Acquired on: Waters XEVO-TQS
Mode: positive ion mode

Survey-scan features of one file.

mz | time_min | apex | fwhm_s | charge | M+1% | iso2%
181.111 | 0.12 | 1.5e7 | 8 | - | - | -
536.333 | 0.16 | 1.4e7 | 10 | - | - | -
760.619 | 0.19 | 1.5e7 | 14 | - | - | -
760.683 | 0.19 | 1.4e7 | 5 | - | - | -
393.137 | 0.19 | 1.3e7 | 7 | - | - | -
180.983 | 0.19 | 1.3e7 | 6 | - | - | -
181.175 | 0.21 | 1.3e7 | 8 | - | - | -
536.397 | 0.21 | 1.3e7 | 8 | - | - | -
686.627 | 0.23 | 1.6e7 | 20 | - | - | -
488.389 | 0.25 | 1.6e7 | 14 | - | - | -
268.562 | 0.25 | 1.4e7 | 12 | - | - | -
570.707 | 0.26 | 1.6e7 | 15 | - | - | -
488.133 | 0.28 | 1.5e7 | 7 | - | - | -
488.261 | 0.32 | 1.6e7 | 17 | - | - | -
488.069 | 0.32 | 1.6e7 | 14 | - | - | -
401.971 | 0.32 | 1.6e7 | 12 | - | - | -
686.819 | 0.32 | 1.5e7 | 12 | - | - | -
570.003 | 0.32 | 1.5e7 | 23 | - | - | -
687.075 | 0.32 | 1.5e7 | 15 | - | - | -
402.548 | 0.32 | 1.4e7 | 15 | - | - | -
687.011 | 0.32 | 1.4e7 | 14 | - | - | -
761.003 | 0.32 | 1.3e7 | 10 | - | - | -
402.035 | 0.34 | 1.6e7 | 14 | - | - | -
326.049 | 0.34 | 1.5e7 | 8 | - | - | -
516.746 | 0.34 | 1.5e7 | 6 | - | - | -
488.453 | 0.34 | 1.5e7 | 15 | - | - | -
362.794 | 0.34 | 1.5e7 | 20 | - | - | -
401.907 | 0.35 | 1.5e7 | 13 | - | - | -
240.586 | 0.39 | 1.7e7 | 11 | - | - | -
305.692 | 0.39 | 1.5e7 | 13 | - | - | -
686.883 | 0.39 | 1.5e7 | 13 | - | - | -
392.753 | 0.46 | 1.6e7 | 5 | - | - | -
348.775 | 0.46 | 1.6e7 | 10 | - | - | -
349.415 | 0.46 | 1.6e7 | 6 | - | - | -
261.072 | 0.48 | 1.6e7 | 4 | - | - | -
358.569 | 0.48 | 1.5e7 | 5 | - | - | -
261.136 | 0.48 | 1.4e7 | 5 | - | - | -
358.505 | 0.49 | 1.6e7 | 6 | - | - | -
260.944 | 0.49 | 1.5e7 | 6 | - | - | -
798.575 | 0.65 | 1.6e7 | 5 | - | - | -
798.639 | 0.65 | 1.6e7 | 5 | - | - | -
145.195 | 0.65 | 1.6e7 | 74 | - | - | -
799.919 | 0.65 | 1.5e7 | 5 | - | - | -
140.329 | 0.65 | 1.4e7 | 13 | - | - | -
798.831 | 0.67 | 1.6e7 | 16 | - | - | -
799.087 | 0.67 | 1.6e7 | 13 | - | - | -
179.382 | 0.67 | 1.5e7 | 4 | - | - | -
798.767 | 0.67 | 1.5e7 | 7 | - | - | -
161.969 | 0.67 | 1.5e7 | 6 | - | - | -
250.765 | 0.67 | 1.4e7 | 4 | - | - | -
162.161 | 0.67 | 1.4e7 | 4 | - | - | -
799.343 | 0.67 | 1.4e7 | 5 | - | - | -
269.074 | 0.67 | 1.4e7 | 4 | - | - | -
268.754 | 0.67 | 1.3e7 | 7 | - | - | -
357.161 | 0.67 | 1.3e7 | 4 | - | - | -
799.855 | 0.67 | 1.3e7 | 4 | - | - | -
799.535 | 0.67 | 1.2e7 | 4 | - | - | -
799.407 | 0.69 | 1.4e7 | 4 | - | - | -
268.690 | 0.69 | 1.4e7 | 11 | - | - | -
799.663 | 0.69 | 1.3e7 | 6 | - | - | -
145.259 | 0.69 | 1.3e7 | 16 | - | - | -
516.682 | 0.71 | 1.4e7 | 14 | - | - | -
269.010 | 0.71 | 1.2e7 | 11 | - | - | -
349.095 | 0.79 | 1.1e7 | 4 | - | - | -
326.305 | 0.86 | 1.2e7 | 17 | - | - | -
834.290 | 0.88 | 1.6e7 | 14 | - | - | -
542.414 | 0.90 | 1.6e7 | 149 | - | - | -
402.419 | 0.90 | 1.5e7 | 13 | - | - | -
542.542 | 0.90 | 1.4e7 | 33 | - | - | -
686.371 | 0.90 | 1.4e7 | 11 | - | - | -
488.005 | 0.90 | 1.2e7 | 6 | - | - | -
542.030 | 0.92 | 1.6e7 | 145 | - | - | -
334.756 | 0.92 | 1.6e7 | 19 | - | - | -
570.003 | 0.92 | 1.4e7 | 14 | - | - | -
402.227 | 0.92 | 1.4e7 | 10 | - | - | -
402.355 | 0.92 | 1.3e7 | 19 | - | - | -
305.692 | 0.93 | 1.6e7 | 12 | - | - | -
144.555 | 0.97 | 1.4e7 | 10 | - | - | -
269.394 | 0.97 | 1.3e7 | 15 | - | - | -
180.599 | 0.99 | 1.6e7 | 30 | - | - | -
178.550 | 0.99 | 1.3e7 | 8 | - | - | -
799.087 | 0.99 | 1.1e7 | 13 | - | - | -
356.457 | 1.01 | 1.3e7 | 15 | - | - | -
140.329 | 1.01 | 1.3e7 | 15 | - | - | -
357.161 | 1.01 | 1.3e7 | 5 | - | - | -
268.626 | 1.01 | 1.1e7 | 15 | - | - | -
798.831 | 1.04 | 1.2e7 | 8 | - | - | -
362.794 | 1.04 | 1.0e7 | 5 | - | - | -
181.303 | 1.06 | 1.6e7 | 26 | - | - | -
799.023 | 1.09 | 1.2e7 | 12 | - | - | -
415.094 | 1.09 | 1.1e7 | 10 | - | - | -
570.707 | 1.09 | 1.1e7 | 5 | - | - | -
760.811 | 1.11 | 1.3e7 | 6 | - | - | -
798.895 | 1.11 | 1.2e7 | 7 | - | - | -
358.313 | 1.13 | 1.4e7 | 12 | - | - | -
610.969 | 1.15 | 1.3e7 | 10 | - | - | -
415.222 | 1.16 | 1.3e7 | 11 | - | - | -
760.619 | 1.16 | 1.1e7 | 14 | - | - | -
757.355 | 1.18 | 1.5e7 | 12 | - | - | -
760.555 | 1.20 | 1.4e7 | 117 | - | - | -
402.291 | 1.22 | 1.3e7 | 7 | - | - | -
402.099 | 1.22 | 1.1e7 | 13 | - | - | -
326.241 | 1.27 | 1.4e7 | 7 | - | - | -
612.121 | 1.27 | 1.2e7 | 8 | - | - | -
415.286 | 1.31 | 1.2e7 | 14 | - | - | -
326.498 | 1.32 | 1.2e7 | 11 | - | - | -
834.418 | 1.34 | 1.4e7 | 34 | - | - | -
326.369 | 1.34 | 1.3e7 | 34 | - | - | -
683.362 | 1.36 | 1.5e7 | 125 | - | - | -
760.683 | 1.36 | 1.2e7 | 13 | - | - | -
356.777 | 1.36 | 1.1e7 | 5 | - | - | -
516.746 | 1.38 | 1.2e7 | 11 | - | - | -
326.433 | 1.39 | 1.3e7 | 13 | - | - | -
611.737 | 1.39 | 1.3e7 | 6 | - | - | -
536.077 | 1.39 | 1.3e7 | 13 | - | - | -
356.905 | 1.39 | 1.2e7 | 10 | - | - | -
516.682 | 1.41 | 1.5e7 | 182 | - | - | -
542.606 | 1.41 | 1.3e7 | 12 | - | - | -
686.371 | 1.45 | 1.6e7 | 138 | - | - | -
402.355 | 1.45 | 1.4e7 | 31 | - | - | -
611.353 | 1.45 | 1.2e7 | 6 | - | - | -
686.435 | 1.46 | 1.3e7 | 23 | - | - | -
611.801 | 1.46 | 1.3e7 | 53 | - | - | -
535.693 | 1.46 | 1.3e7 | 11 | - | - | -
611.225 | 1.48 | 1.5e7 | 53 | - | - | -
542.542 | 1.48 | 1.3e7 | 13 | - | - | -
535.885 | 1.48 | 1.3e7 | 10 | - | - | -
487.877 | 1.50 | 1.5e7 | 148 | - | - | -
460.608 | 1.50 | 1.3e7 | 12 | - | - | -
535.821 | 1.50 | 1.2e7 | 14 | - | - | -
757.355 | 1.52 | 1.4e7 | 102 | - | - | -
362.794 | 1.52 | 1.2e7 | 10 | - | - | -
610.713 | 1.53 | 1.6e7 | 91 | - | - | -
402.227 | 1.53 | 1.4e7 | 32 | - | - | -
387.760 | 1.53 | 1.3e7 | 24 | - | - | -
535.629 | 1.53 | 1.3e7 | 8 | - | - | -
760.811 | 1.53 | 1.2e7 | 5 | - | - | -
240.586 | 1.53 | 1.2e7 | 15 | - | - | -
834.610 | 1.53 | 1.1e7 | 8 | - | - | -
460.095 | 1.55 | 1.7e7 | 237 | - | - | -
535.757 | 1.55 | 1.5e7 | 14 | - | - | -
611.545 | 1.55 | 1.2e7 | 7 | - | - | -
611.737 | 1.55 | 1.2e7 | 19 | - | - | -
402.099 | 1.55 | 1.2e7 | 6 | - | - | -
612.057 | 1.57 | 1.4e7 | 42 | - | - | -
611.289 | 1.57 | 1.2e7 | 7 | - | - | -
402.419 | 1.57 | 1.2e7 | 37 | - | - | -
686.627 | 1.57 | 1.2e7 | 11 | - | - | -
611.481 | 1.57 | 1.2e7 | 8 | - | - | -
570.003 | 1.59 | 1.4e7 | 32 | - | - | -
402.483 | 1.59 | 1.2e7 | 13 | - | - | -
326.241 | 1.61 | 1.4e7 | 96 | - | - | -
535.949 | 1.61 | 1.3e7 | 59 | - | - | -
834.482 | 1.61 | 1.2e7 | 31 | - | - | -
239.754 | 1.64 | 1.5e7 | 98 | - | - | -
611.865 | 1.64 | 1.5e7 | 66 | - | - | -
326.177 | 1.64 | 1.4e7 | 55 | - | - | -
686.883 | 1.64 | 1.3e7 | 13 | - | - | -
269.586 | 1.66 | 1.6e7 | 17 | - | - | -
760.683 | 1.66 | 1.5e7 | 15 | - | - | -
612.185 | 1.66 | 1.3e7 | 19 | - | - | -
536.077 | 1.68 | 1.4e7 | 36 | - | - | -
611.609 | 1.68 | 1.2e7 | 15 | - | - | -
180.663 | 1.69 | 1.4e7 | 28 | - | - | -
686.499 | 1.69 | 1.4e7 | 23 | - | - | -
402.035 | 1.69 | 1.4e7 | 18 | - | - | -
834.290 | 1.73 | 1.6e7 | 114 | - | - | -
488.261 | 1.73 | 1.2e7 | 6 | - | - | -
334.756 | 1.76 | 1.6e7 | 149 | - | - | -
402.291 | 1.76 | 1.4e7 | 24 | - | - | -
611.417 | 1.76 | 1.3e7 | 12 | - | - | -
834.418 | 1.76 | 1.3e7 | 20 | - | - | -
402.483 | 1.76 | 1.3e7 | 22 | - | - | -
415.222 | 1.76 | 1.1e7 | 15 | - | - | -
542.478 | 1.78 | 1.5e7 | 196 | - | - | -
542.542 | 1.78 | 1.5e7 | 89 | - | - | -
348.839 | 1.78 | 1.4e7 | 175 | - | - | -
535.885 | 1.78 | 1.3e7 | 28 | - | - | -
541.966 | 1.80 | 1.4e7 | 93 | - | - | -
834.546 | 1.80 | 1.2e7 | 14 | - | - | -
387.760 | 1.82 | 1.5e7 | 36 | - | - | -
457.663 | 1.82 | 1.5e7 | 7 | - | - | -
487.941 | 1.82 | 1.3e7 | 30 | - | - | -
535.821 | 1.82 | 1.3e7 | 22 | - | - | -
179.254 | 1.83 | 1.5e7 | 20 | - | - | -
536.141 | 1.85 | 1.3e7 | 18 | - | - | -
178.678 | 1.85 | 1.3e7 | 17 | - | - | -
393.137 | 1.87 | 1.2e7 | 10 | - | - | -
536.013 | 1.87 | 1.2e7 | 24 | - | - | -
542.094 | 1.89 | 1.6e7 | 229 | - | - | -
460.543 | 1.89 | 1.5e7 | 140 | - | - | -
178.614 | 1.89 | 1.4e7 | 6 | - | - | -
611.481 | 1.89 | 1.1e7 | 10 | - | - | -
402.163 | 1.91 | 1.4e7 | 49 | - | - | -
612.121 | 1.91 | 1.4e7 | 34 | - | - | -
611.673 | 1.91 | 1.3e7 | 47 | - | - | -
686.755 | 1.91 | 1.3e7 | 6 | - | - | -
402.099 | 1.91 | 1.2e7 | 23 | - | - | -
460.031 | 1.92 | 1.7e7 | 256 | - | - | -
326.433 | 1.94 | 1.4e7 | 98 | - | - | -
